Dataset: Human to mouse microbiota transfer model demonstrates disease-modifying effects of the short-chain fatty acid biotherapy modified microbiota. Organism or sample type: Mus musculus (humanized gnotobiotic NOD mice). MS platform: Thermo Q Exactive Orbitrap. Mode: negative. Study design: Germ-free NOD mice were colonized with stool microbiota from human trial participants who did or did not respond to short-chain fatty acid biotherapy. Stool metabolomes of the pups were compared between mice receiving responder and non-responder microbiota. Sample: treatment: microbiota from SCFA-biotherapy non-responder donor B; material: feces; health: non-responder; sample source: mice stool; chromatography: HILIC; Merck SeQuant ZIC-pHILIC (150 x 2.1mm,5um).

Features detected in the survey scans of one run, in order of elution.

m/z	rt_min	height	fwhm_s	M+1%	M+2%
472.268	8.40	4.5e5	22	-	-
276.145	8.40	3.8e5	25	-	-
412.185	8.40	3.7e5	17	-	-
415.124	8.40	3.5e5	45	-	-
334.114	8.40	2.7e5	5	-	-
233.013	8.40	2.6e5	6	-	-
349.162	8.42	7.0e5	46	-	-
480.219	8.42	6.8e5	23	-	-
185.064	8.42	5.3e5	18	-	-
349.023	8.42	5.2e5	17	-	-
169.014	8.42	5.0e5	15	-	-
327.108	8.42	4.2e5	18	-	-
231.098	8.42	4.2e5	28	-	-
314.137	8.42	3.6e5	30	-	-
283.064	8.43	2.3e6	21	-	-
399.101	8.43	2.2e6	12	15	-
183.030	8.43	1.3e6	23	-	-
245.140	8.43	7.5e5	53	-	-
260.086	8.43	3.6e5	17	-	-
303.109	8.43	2.9e5	13	-	-
103.040	8.45	6.1e5	25	-	-
427.173	8.45	3.9e5	28	-	-
322.070	8.45	3.6e5	13	-	-
563.152	8.45	3.5e5	15	-	-
222.992	8.45	3.2e5	16	-	-
428.178	8.45	3.1e5	9	-	-
224.067	8.46	7.6e5	27	-	-
178.041	8.46	4.1e5	13	-	-
318.118	8.46	3.4e5	31	-	-
219.741	8.46	3.0e5	11	-	-
410.146	8.46	2.7e5	15	-	-
228.051	8.46	2.7e5	5	-	-
274.093	8.46	2.6e5	9	-	-
305.160	8.46	2.5e5	9	-	-
315.167	8.48	9.7e5	51	-	-
136.991	8.48	8.0e5	14	-	-
282.110	8.48	3.3e5	12	-	-
216.051	8.49	1.3e6	20	-	-
249.088	8.49	1.1e6	22	-	-
386.116	8.49	4.5e5	29	-	-
252.060	8.49	3.4e5	16	-	-
618.309	8.49	3.0e5	7	-	-
191.092	8.49	2.9e5	11	-	-
111.045	8.49	2.8e5	20	-	-
212.093	8.51	1.3e6	23	-	-
236.093	8.51	1.1e6	21	-	-
204.034	8.51	9.8e5	28	-	-
192.067	8.51	5.8e5	31	-	-
220.073	8.51	4.2e5	35	-	-
349.090	8.51	3.8e5	26	-	-
259.149	8.51	2.8e5	5	-	-
197.012	8.51	2.7e5	5	-	-
389.108	8.51	2.7e5	16	-	-
210.041	8.51	2.7e5	12	-	-
297.110	8.51	2.6e5	5	-	-
272.060	8.52	6.1e5	16	-	-
359.115	8.52	5.2e5	19	-	-
172.033	8.52	4.7e5	13	-	-
258.070	8.52	3.8e5	21	-	-
248.078	8.54	5.4e5	20	-	-
287.095	8.54	4.6e5	22	-	-
278.067	8.54	3.0e5	24	-	-
191.083	8.54	2.7e5	12	-	-
178.051	8.55	6.8e5	21	-	-
129.056	8.55	4.3e5	25	-	-
173.053	8.55	3.6e5	6	-	-
357.098	8.55	3.6e5	21	-	-
188.112	8.55	3.4e5	53	-	-
317.087	8.55	2.7e5	17	-	-
399.059	8.55	2.7e5	12	-	-
719.356	8.57	3.7e5	17	-	-
219.007	8.57	2.9e5	12	-	-
436.182	8.57	2.5e5	9	-	-
385.114	8.58	2.0e6	25	-	-
206.997	8.58	1.7e6	15	-	-
232.083	8.58	7.6e5	19	-	-
299.124	8.58	6.5e5	25	-	-
306.146	8.58	3.6e5	15	-	-
376.070	8.58	2.7e5	7	-	-
190.073	8.60	1.2e6	17	-	-
347.112	8.60	1.1e6	15	-	-
356.092	8.60	6.3e5	15	-	-
375.131	8.60	6.2e5	16	-	-
308.126	8.60	5.1e5	34	-	-
171.077	8.60	4.3e5	33	-	-
262.119	8.60	3.8e5	29	-	-
577.119	8.60	3.2e5	20	-	-
237.061	8.61	2.4e6	19	-	-
164.072	8.61	5.5e5	29	-	-
111.009	8.61	4.7e5	26	-	-
287.125	8.61	4.4e5	36	-	-
359.147	8.61	3.5e5	9	-	-
339.120	8.61	2.8e5	10	-	-
244.130	8.63	2.1e6	53	-	-
111.020	8.63	8.0e5	13	-	-
288.056	8.63	6.5e5	28	-	-
221.013	8.63	5.5e5	18	-	-
333.109	8.63	4.8e5	22	-	-
126.056	8.63	4.5e5	64	-	-
132.066	8.63	4.3e5	12	-	-
156.030	8.63	3.9e5	12	-	-
291.072	8.63	2.6e5	21	-	-
125.024	8.64	2.3e6	29	-	-
163.040	8.64	1.6e6	14	-	-
401.109	8.64	1.4e6	22	-	-
165.990	8.64	4.6e5	13	-	-
290.068	8.64	3.9e5	34	-	-
219.087	8.64	3.8e5	41	-	-
388.172	8.64	3.1e5	10	-	-
167.046	8.64	2.9e5	26	-	-
215.067	8.66	1.6e6	37	-	-
212.104	8.66	4.2e5	25	-	-
367.125	8.66	3.5e5	22	-	-
138.019	8.66	2.6e5	14	-	-
248.104	8.67	1.2e6	19	-	-
317.114	8.67	1.0e6	28	-	-
269.140	8.67	6.5e5	16	-	-
282.056	8.67	6.5e5	24	-	-
213.040	8.67	6.1e5	28	-	-
223.134	8.67	3.5e5	20	-	-
350.146	8.67	3.2e5	13	-	-
250.038	8.67	3.0e5	6	-	-
283.047	8.67	2.9e5	7	-	-
565.119	8.69	6.3e5	16	-	-
191.002	8.69	5.1e5	13	-	-
161.082	8.69	3.4e5	16	-	-
348.119	8.69	3.2e5	11	-	-
218.067	8.70	2.0e6	14	-	-
165.042	8.70	1.6e6	15	-	-
140.035	8.70	5.6e5	16	-	-
227.023	8.70	3.5e5	42	-	-
238.036	8.70	3.2e5	12	-	-
278.089	8.70	2.7e5	15	-	-
677.496	8.70	2.6e5	11	-	-
341.148	8.72	8.1e5	26	-	-
218.013	8.72	6.4e5	15	-	-
306.120	8.72	5.8e5	38	-	-
166.982	8.72	4.9e5	13	-	-
358.150	8.72	3.6e5	82	-	-
238.108	8.72	3.0e5	85	-	-
354.090	8.72	2.8e5	7	-	-
372.129	8.72	2.6e5	8	-	-
557.143	8.73	3.7e5	15	-	-
326.088	8.73	3.5e5	32	-	-
276.109	8.73	2.9e5	6	-	-
404.174	8.73	2.7e5	16	-	-
202.108	8.75	2.4e6	38	11	-
345.178	8.75	9.7e5	46	-	-
221.093	8.75	9.1e5	20	-	-
240.099	8.75	3.5e5	44	-	-
351.155	8.75	2.9e5	27	-	-
337.140	8.75	2.8e5	35	-	-
298.093	8.77	9.9e5	15	-	-
198.041	8.77	5.3e5	36	-	-
656.976	8.77	3.0e5	14	-	-
153.039	8.77	2.6e5	9	-	-
201.040	8.78	2.3e6	55	-	-
175.025	8.78	1.5e6	16	-	-
985.468	8.78	8.9e5	25	-	-
380.098	8.78	7.1e5	78	-	-
149.072	8.78	4.7e5	26	-	-
185.057	8.78	4.6e5	33	-	-
249.062	8.78	3.6e5	25	-	-
256.046	8.78	3.3e5	15	-	-
222.992	8.78	3.2e5	14	-	-
360.173	8.78	3.1e5	15	-	-
296.077	8.78	3.0e5	20	-	-
260.023	8.78	2.7e5	22	-	-
295.082	8.78	2.7e5	13	-	-
253.036	8.78	2.6e5	10	-	-
182.082	8.80	1.0e6	13	-	-
179.082	8.80	4.8e5	34	-	-
304.151	8.80	4.0e5	44	-	-
273.134	8.80	2.9e5	31	-	-
328.071	8.80	2.6e5	10	-	-
331.102	8.81	2.5e6	27	17	-
213.077	8.81	1.5e6	42	-	-
181.018	8.81	1.1e6	14	-	-
162.056	8.81	9.5e5	15	-	-
272.114	8.81	5.9e5	25	-	-
230.066	8.81	5.8e5	56	-	-
161.068	8.81	4.0e5	6	-	-
160.040	8.81	3.6e5	16	-	-
340.140	8.83	4.2e5	55	-	-
285.110	8.83	3.8e5	33	-	-
213.124	8.83	3.0e5	30	-	-
305.160	8.83	2.7e5	19	-	-
347.146	8.84	1.4e6	59	20	-
108.045	8.84	1.1e6	22	-	-
985.969	8.84	8.7e5	27	76	-
154.062	8.84	6.0e5	25	-	-
182.997	8.84	4.6e5	13	-	-
217.083	8.84	3.3e5	30	-	-
547.272	8.84	3.2e5	11	-	-
257.078	8.84	2.8e5	11	-	-
342.167	8.84	2.8e5	18	-	-
168.067	8.86	2.6e6	16	9	-
94.980	8.86	1.8e6	142	-	-
160.007	8.86	1.1e6	16	-	-
99.045	8.86	7.9e5	21	-	-
202.029	8.86	7.9e5	15	-	-
161.059	8.86	4.5e5	11	-	-
205.017	8.86	3.8e5	16	-	-
116.017	8.86	3.0e5	7	-	-
359.171	8.87	1.3e6	19	-	-
372.189	8.87	6.6e5	22	-	-
174.077	8.89	1.6e6	55	-	-
121.066	8.89	1.2e6	12	-	-
222.044	8.89	4.3e5	22	-	-
656.641	8.89	4.0e5	5	-	-
426.141	8.89	2.7e5	7	-	-
270.098	8.90	2.2e6	24	-	-
113.024	8.90	2.2e6	23	-	-
157.014	8.90	2.1e6	17	-	-
117.056	8.90	8.0e5	24	-	-
281.066	8.90	7.7e5	26	-	-
283.141	8.90	6.5e5	16	-	-
306.093	8.90	3.7e5	10	-	-
170.082	8.90	3.7e5	42	-	-
677.342	8.90	3.3e5	9	-	-
177.076	8.90	3.2e5	15	-	-
325.140	8.90	2.9e5	11	-	-
205.072	8.92	2.6e6	36	-	-
188.056	8.92	2.3e6	30	-	-
119.050	8.92	9.2e5	13	-	-
219.051	8.92	8.7e5	33	-	-
355.150	8.92	4.6e5	25	-	-
420.207	8.92	3.6e5	8	-	-
210.087	8.92	2.7e5	7	-	-
193.017	8.93	8.4e5	15	-	-
346.114	8.93	6.1e5	15	-	-
388.124	8.93	3.1e5	13	-	-
435.177	8.93	2.8e5	17	-	-
255.098	8.95	1.5e6	16	-	-
242.013	8.95	4.5e5	9	-	-
398.168	8.95	4.2e5	54	-	-
85.029	8.95	3.9e5	65	-	-
465.152	8.95	3.4e5	21	-	-
233.067	8.96	2.7e6	49	-	-
287.150	8.96	2.2e6	28	-	-
298.106	8.96	9.0e5	15	-	-
315.120	8.96	9.0e5	88	-	-
379.173	8.96	7.4e5	64	-	-
195.089	8.96	6.8e5	15	-	-
109.029	8.96	6.2e5	24	-	-
144.030	8.96	5.5e5	18	-	-
251.103	8.96	4.7e5	25	-	-
500.188	8.96	4.4e5	24	-	-
292.082	8.96	3.4e5	7	-	-
359.148	8.96	3.2e5	12	-	-
850.417	8.96	3.0e5	13	-	-
135.045	8.96	2.9e5	12	-	-
137.024	8.96	2.6e5	8	-	-
173.082	8.98	1.5e6	39	-	-
142.051	8.98	1.3e6	84	-	-
145.066	8.98	9.8e5	13	-	-
437.156	8.98	6.2e5	25	-	-
290.114	8.98	5.0e5	15	-	-
356.146	8.98	4.5e5	8	-	-
153.067	8.98	4.4e5	15	-	-
343.151	8.98	3.5e5	26	-	-
267.124	8.99	2.7e6	66	17	-
177.074	8.99	7.4e5	14	-	-
229.098	8.99	6.7e5	17	-	-
350.109	8.99	5.6e5	17	-	-
198.023	8.99	5.1e5	15	-	-
430.182	8.99	3.8e5	59	-	-
264.018	8.99	3.3e5	14	-	-
188.580	8.99	2.8e5	8	-	-
378.166	9.01	7.8e5	11	-	-
236.079	9.01	3.4e5	19	-	-
283.047	9.01	3.2e5	22	-	-
450.139	9.01	3.1e5	14	-	-
198.088	9.01	3.1e5	8	-	-
318.066	9.02	1.2e6	21	31	-
150.042	9.02	4.3e5	15	-	-
739.496	9.02	3.2e5	15	-	-
97.029	9.02	2.7e5	10	-	-
217.035	9.02	2.6e5	22	-	-
318.118	9.02	2.6e5	9	-	-
147.066	9.04	2.2e6	50	-	-
87.045	9.04	1.3e6	19	-	-
421.160	9.04	4.9e5	37	-	-
398.144	9.04	4.6e5	32	-	-
263.088	9.04	4.4e5	14	-	-
276.087	9.04	4.2e5	26	-	-
325.140	9.04	4.1e5	12	-	-
223.134	9.04	4.0e5	18	-	-
209.002	9.04	3.2e5	16	-	-
446.129	9.04	2.6e5	8	-	-
239.041	9.05	2.6e6	13	-	-
229.036	9.05	1.4e6	25	-	-
267.110	9.05	9.7e5	19	-	-
129.019	9.05	9.2e5	25	-	-
130.051	9.05	8.1e5	34	-	-
637.140	9.05	7.5e5	26	-	-
230.029	9.05	5.8e5	15	-	-
397.161	9.05	3.5e5	15	-	-
430.135	9.05	3.4e5	51	-	-
188.112	9.05	2.9e5	13	-	-
324.139	9.05	2.8e5	14	-	-
382.162	9.07	1.0e6	29	-	-
219.740	9.07	9.0e5	22	48	-
232.118	9.07	7.6e5	17	-	-
455.730	9.07	5.3e5	15	-	-
209.082	9.07	4.9e5	13	-	-
294.146	9.07	4.3e5	22	-	-
348.128	9.07	3.6e5	42	-	-
356.098	9.07	3.4e5	55	-	-
276.101	9.07	3.1e5	14	-	-
225.113	9.07	3.0e5	7	-	-
177.056	9.08	2.5e6	16	-	-
330.616	9.08	1.6e6	22	-	-
184.044	9.08	1.0e6	18	-	-
415.172	9.08	6.1e5	31	-	-
232.028	9.08	4.2e5	56	-	-
580.138	9.08	3.6e5	7	-	-
208.072	9.08	3.2e5	20	-	-
283.081	9.08	2.9e5	7	-	-
258.061	9.08	2.9e5	6	-	-
329.135	9.08	2.8e5	6	-	-
291.072	9.08	2.7e5	5	-	-
435.178	9.08	2.5e5	10	-	-
177.027	9.10	2.2e6	14	-	-
355.086	9.10	6.2e5	12	-	-
372.129	9.10	3.4e5	13	-	-
359.124	9.10	2.9e5	8	-	-
264.088	9.10	2.9e5	6	-	-
351.156	9.10	2.9e5	45	-	-
254.115	9.10	2.8e5	9	-	-
177.066	9.11	1.8e6	10	-	-
177.011	9.11	1.4e6	9	-	-
283.566	9.11	6.4e5	22	-	-
156.030	9.11	6.3e5	16	-	-
256.130	9.11	5.5e5	16	-	-
329.657	9.11	5.3e5	12	-	-
297.036	9.11	4.5e5	16	-	-
122.025	9.11	3.8e5	37	-	-
363.073	9.11	3.3e5	10	-	-
200.093	9.11	3.2e5	25	-	-
431.214	9.11	3.2e5	9	-	-
302.087	9.13	6.3e5	59	-	-
314.123	9.13	5.3e5	35	-	-
660.320	9.13	5.3e5	16	-	-
333.028	9.13	3.9e5	18	-	-
447.114	9.13	3.9e5	12	-	-
432.150	9.13	3.2e5	24	-	-
177.103	9.13	3.1e5	6	-	-
371.158	9.13	3.1e5	20	-	-
148.077	9.14	1.5e6	15	-	-
266.103	9.14	1.1e6	37	-	-
404.696	9.14	8.3e5	18	-	-
178.087	9.14	6.0e5	15	-	-
603.252	9.14	5.8e5	14	-	-
260.113	9.14	5.4e5	39	-	-
331.163	9.14	4.6e5	48	-	-
249.088	9.14	3.7e5	19	-	-
289.566	9.14	3.4e5	16	-	-
143.071	9.16	8.0e5	22	-	-
376.152	9.16	4.5e5	31	-	-
282.097	9.16	3.3e5	20	-	-
375.130	9.16	3.0e5	15	-	-
232.064	9.16	2.8e5	12	-	-
484.144	9.16	2.8e5	12	-	-
99.009	9.16	2.7e5	9	-	-
347.125	9.17	1.1e6	25	-	-
205.035	9.17	1.0e6	15	-	-
211.028	9.17	8.0e5	15	-	-
269.462	9.17	6.5e5	17	-	-
269.150	9.17	6.1e5	14	-	-
809.396	9.17	6.0e5	20	-	-
406.182	9.17	3.7e5	40	-	-
523.146	9.17	3.5e5	9	-	-
289.128	9.17	3.1e5	11	-	-
292.024	9.17	3.0e5	15	-	-
234.063	9.19	2.0e6	16	-	-
178.018	9.19	7.8e5	8	-	-
221.013	9.19	7.6e5	13	-	-
207.088	9.19	5.0e5	20	-	-
834.878	9.19	3.8e5	26	-	-
153.056	9.19	3.2e5	28	-	-
187.072	9.19	2.7e5	19	-	-
120.045	9.20	6.3e5	17	-	-
349.140	9.20	2.7e5	20	-	-
217.108	9.20	2.7e5	18	-	-
404.195	9.22	1.6e6	16	21	-
144.066	9.22	1.1e6	49	-	-
291.054	9.22	4.8e5	13	-	-
219.087	9.22	3.3e5	58	-	-
306.093	9.22	3.3e5	22	-	-
344.105	9.22	2.7e5	9	-	-
191.056	9.24	1.8e6	26	-	-
268.059	9.24	1.7e6	15	32	-
537.124	9.24	1.6e6	17	31	-
193.050	9.24	7.3e5	16	-	-
185.106	9.24	4.1e5	37	-	-
175.025	9.25	1.7e6	14	-	-
307.049	9.25	1.2e6	15	-	-
377.156	9.25	8.8e5	45	-	-
267.098	9.25	7.0e5	30	-	-
